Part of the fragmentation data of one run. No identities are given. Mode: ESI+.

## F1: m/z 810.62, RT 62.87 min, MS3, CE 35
(793.7501 74)
(792.7943 52)
(697.5064 61)
(679.5806 72)
(662.6058 61)
(651.7971 59)
(516.3788 77)
(499.7034 100)
(479.1588 80)
(360.2467 47)

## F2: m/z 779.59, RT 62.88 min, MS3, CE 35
(761.6418 14)
(760.3531 100)
(755.9228 73)
(751.8541 11)
(626.4174 27)
(598.0763 11)
(526.3958 11)
(462.8377 4)
(451.3223 5)

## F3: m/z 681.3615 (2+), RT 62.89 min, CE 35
(1132.4426 49)
(1001.6270 21)
(838.4975 100)
(772.3733 5)
(768.2573 5)
(609.5332 5)
(594.5344 8)
(524.1740 36)
(361.1667 15)
(230.1425 7)

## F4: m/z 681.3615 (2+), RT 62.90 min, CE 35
(1133.4160 8)
(1132.3447 38)
(1001.5247 19)
(839.5687 13)
(838.4543 100)
(609.3763 7)
(594.3624 6)
(524.1147 36)
(361.1130 14)
(230.1871 8)

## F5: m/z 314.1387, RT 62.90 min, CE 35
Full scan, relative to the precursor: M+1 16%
(296.0447 46)
(268.0438 100)
(166.0383 14)
(120.0584 2)

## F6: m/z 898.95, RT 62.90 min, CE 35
(881.0112 77)
(867.4677 28)
(864.8395 79)
(846.3973 23)
(845.6015 22)
(835.1069 22)
(821.2794 20)
(811.7197 34)
(810.5428 100)
(405.8167 24)

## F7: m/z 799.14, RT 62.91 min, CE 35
(788.1071 40)
(785.1061 100)
(781.5287 38)
(779.4568 36)
(774.1151 33)
(739.2557 46)
(734.4223 47)
(732.0049 39)
(713.4000 39)
(405.8120 41)

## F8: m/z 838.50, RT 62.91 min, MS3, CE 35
(821.4911 24)
(741.6812 3)
(609.5648 18)
(594.4041 100)
(581.6548 2)
(577.4229 15)
(496.2827 2)
(440.2967 2)
(365.2572 11)
(337.2457 6)

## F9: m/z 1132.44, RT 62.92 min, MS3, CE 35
(969.4453 10)
(860.5400 18)
(734.7174 100)
(723.1138 43)
(472.2980 19)

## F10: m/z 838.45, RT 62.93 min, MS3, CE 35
(821.4444 26)
(706.5735 4)
(609.4766 22)
(594.4750 100)
(591.6248 2)
(581.5982 2)
(577.4137 14)
(462.6351 2)
(365.3485 16)
(337.2713 4)

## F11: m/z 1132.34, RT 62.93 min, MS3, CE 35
(1114.8329 68)
(1104.5327 100)
(860.5754 58)
(429.6615 12)

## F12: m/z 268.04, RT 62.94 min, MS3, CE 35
(250.1698 6)
(233.3760 2)
(119.9545 100)

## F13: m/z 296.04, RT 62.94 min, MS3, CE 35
(278.1491 9)
(268.1041 100)
(250.1396 15)
(176.0575 2)
(165.9704 2)
(118.1231 1)
(105.1221 1)

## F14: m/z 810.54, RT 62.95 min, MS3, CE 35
(793.6170 12)
(792.4146 32)
(733.6116 22)
(697.6484 75)
(679.4698 18)
(591.3001 12)
(516.3292 100)
(420.4164 13)
(361.3328 12)
(360.2517 16)

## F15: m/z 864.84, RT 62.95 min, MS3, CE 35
(844.1921 43)
(843.0998 100)
(834.3854 5)
(815.8438 34)
(752.6838 30)
(724.1135 12)
(694.7561 11)
(525.1281 10)
(454.1353 7)

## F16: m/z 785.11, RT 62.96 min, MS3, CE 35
(697.2628 34)
(667.4238 39)
(588.4597 100)

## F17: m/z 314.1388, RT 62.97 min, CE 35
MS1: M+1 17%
(296.0113 51)
(268.1043 100)
(166.0534 13)
(120.0246 2)

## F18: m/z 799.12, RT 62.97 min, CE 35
(783.9561 55)
(781.5076 74)
(779.1736 100)
(770.5202 41)
(769.6876 64)
(768.8083 48)
(745.3199 55)
(739.0124 53)
(713.7791 47)
(405.7836 58)

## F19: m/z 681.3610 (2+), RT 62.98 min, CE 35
(1133.4692 9)
(1132.3540 51)
(1001.5866 29)
(839.4957 12)
(838.4803 100)
(609.4404 7)
(594.4085 7)
(524.1781 34)
(361.2156 14)
(230.2109 9)

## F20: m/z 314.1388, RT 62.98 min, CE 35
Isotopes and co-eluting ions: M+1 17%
(297.1259 65)
(296.0495 44)
(269.0964 100)
(268.1302 82)
(167.1049 9)
(165.9713 18)
(121.0364 1)
(120.0562 3)

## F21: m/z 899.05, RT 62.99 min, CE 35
(886.6478 33)
(883.0300 90)
(880.8363 61)
(864.5394 21)
(862.2330 29)
(834.8287 30)
(831.1144 41)
(811.5987 24)
(810.5643 100)
(770.1426 19)

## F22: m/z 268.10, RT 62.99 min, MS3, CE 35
(250.2187 5)
(147.8135 2)
(120.0485 100)

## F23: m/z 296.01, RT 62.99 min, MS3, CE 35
(277.9621 5)
(268.1634 100)
(254.1623 2)
(250.1948 18)
(176.0754 2)
(166.0276 2)
(148.0282 1)

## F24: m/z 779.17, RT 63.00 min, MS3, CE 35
(685.7287 97)
(668.3478 72)
(606.8932 38)
(377.1385 100)
(358.2167 26)

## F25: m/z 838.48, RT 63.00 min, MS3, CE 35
(821.5809 15)
(820.8287 4)
(741.6183 2)
(706.5334 5)
(609.5324 32)
(594.4862 100)
(577.3891 10)
(480.2298 3)
(399.6193 2)
(365.3347 19)

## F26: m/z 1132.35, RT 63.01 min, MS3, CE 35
(1115.9546 42)
(889.2047 100)
(571.6276 89)

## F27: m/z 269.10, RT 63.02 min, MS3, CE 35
(251.1717 7)
(223.3334 2)
(159.1156 1)
(149.1278 3)
(148.0860 1)
(120.9216 79)
(119.9549 100)

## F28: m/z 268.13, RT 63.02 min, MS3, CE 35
(250.0498 4)
(223.0949 2)
(148.0599 1)
(119.9702 100)

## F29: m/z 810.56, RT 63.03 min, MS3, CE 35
(793.6660 98)
(782.7526 86)
(755.5665 80)
(697.4895 100)
(679.7249 80)
(678.7040 53)
(663.5315 71)
(576.1215 60)
(516.3994 63)
(360.4407 88)

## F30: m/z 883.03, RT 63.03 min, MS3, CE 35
(810.6298 46)
(766.5788 99)
(737.5622 19)
(622.5218 60)
(493.5255 100)
(470.3526 96)
(456.1306 19)

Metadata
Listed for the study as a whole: food metagenome, blank sample
MS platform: LTQ-FT (Thermo Fisher Scientific)
Sample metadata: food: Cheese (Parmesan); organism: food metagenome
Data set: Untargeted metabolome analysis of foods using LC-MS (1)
